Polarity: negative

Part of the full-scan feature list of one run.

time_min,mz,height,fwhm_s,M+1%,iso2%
16.62,178.839,9.1e0,6,-,-
16.63,222.842,1.3e1,4,-,-
16.63,176.845,6.1e0,4,-,-
16.64,144.925,3.4e1,8,-,-
16.65,902.662,2.4e1,8,-,-
16.66,901.657,2.6e1,7,-,-
16.67,926.231,2.9e1,4,-,-
16.67,685.478,2.2e1,5,-,-
16.67,692.522,1.8e1,6,-,-
16.67,699.496,1.2e1,4,-,-
16.68,184.862,2.0e1,4,-,-
16.68,160.845,1.4e1,4,-,-
16.68,1002.274,1.2e1,4,-,-
16.68,805.650,1.0e1,5,-,-
16.68,437.329,1.5e1,6,-,-
16.68,1001.234,1.4e1,3,-,-
16.68,409.271,1.1e1,4,-,-
16.69,925.227,3.9e1,10,-,-
16.69,684.493,3.2e1,4,-,-
16.69,573.436,2.7e1,5,-,-
16.69,222.839,1.1e1,4,-,-
16.69,486.284,1.0e1,4,-,-
16.69,521.338,6.1e0,4,-,-
16.70,465.340,3.9e1,3,-,-
16.70,277.140,1.3e1,4,-,-
16.71,325.180,3.1e1,4,-,-
16.71,518.976,6.7e0,4,-,-
16.72,183.855,6.1e0,4,-,-
16.73,184.864,1.9e1,13,-,-
16.73,118.899,1.7e1,4,-,-
16.73,457.301,1.5e1,3,-,-
16.73,927.244,1.0e1,7,-,-
16.74,423.318,2.6e1,3,-,-
16.74,741.477,1.1e1,4,-,-
16.74,341.288,1.0e1,5,-,-
16.74,1119.865,8.1e0,4,-,-
16.74,137.893,7.5e0,3,-,-
16.74,637.444,6.1e0,6,-,-
16.74,919.653,1.4e1,6,-,-
16.75,406.271,3.7e1,9,-,-
16.75,236.814,2.2e1,3,-,-
16.75,125.930,1.4e1,4,-,-
16.76,691.541,2.3e1,3,-,-
16.77,523.346,1.5e1,5,-,-
16.77,789.191,1.4e1,6,-,-
16.77,277.154,1.0e1,4,-,-
16.78,916.602,4.1e1,3,-,-
16.79,655.405,2.5e1,7,-,-
16.79,495.316,2.7e1,4,-,-
16.79,653.495,1.4e1,3,-,-
16.79,563.411,7.2e0,3,-,-
16.80,168.988,7.1e0,8,-,-
16.81,144.925,3.8e1,7,-,-
16.81,466.327,1.7e1,12,-,-
16.81,395.251,1.6e1,4,-,-
16.81,438.340,1.2e1,5,-,-
16.81,264.162,9.1e0,4,-,-
16.82,144.921,4.1e1,12,-,-
16.82,572.420,3.8e1,4,43,-
16.82,645.528,1.2e1,4,-,-
16.83,325.184,4.7e1,8,-,-
16.83,132.988,1.0e1,13,-,-
16.84,465.329,4.6e1,4,-,-
16.84,337.198,9.1e0,4,-,-
16.85,713.184,3.3e1,4,-,-
16.85,118.898,1.8e1,7,-,-
16.85,283.264,1.4e1,5,-,-
16.85,118.927,9.1e0,10,-,-
16.85,234.822,4.5e1,5,23,-
16.85,670.528,2.4e1,3,-,-
16.85,132.904,1.6e1,5,-,-
16.85,727.487,1.2e1,3,-,-
16.85,640.468,1.1e1,3,-,-
16.85,197.857,1.1e1,8,-,-
16.85,397.217,6.1e0,3,-,-
16.85,829.575,5.1e0,5,-,-
16.86,406.269,3.7e1,9,-,-
16.86,485.291,2.7e1,6,-,-
16.86,780.645,7.3e0,4,-,-
16.87,669.505,4.5e1,5,-,-
16.87,135.900,2.3e1,5,-,-
16.88,467.306,2.2e1,3,-,-
16.88,220.829,1.4e1,3,-,-
16.89,293.178,4.3e1,21,-,-
16.89,452.326,3.9e1,14,-,-
16.89,495.319,2.7e1,4,-,-
16.89,806.623,1.6e1,4,-,-
16.89,627.431,1.0e1,4,-,-
16.90,481.329,3.0e1,16,-,-
16.90,236.816,2.3e1,8,-,-
16.90,699.501,2.1e1,4,67,-
16.90,615.452,6.1e0,5,-,-
16.90,683.492,3.9e1,3,-,-
16.90,585.390,1.8e1,5,-,-
16.91,681.516,3.2e1,10,-,-
16.91,682.503,1.1e1,4,-,-
16.91,755.465,5.6e0,4,-,-
16.92,887.679,8.1e0,4,-,-
16.93,150.888,1.3e1,5,-,-
16.93,539.390,7.7e0,5,-,-
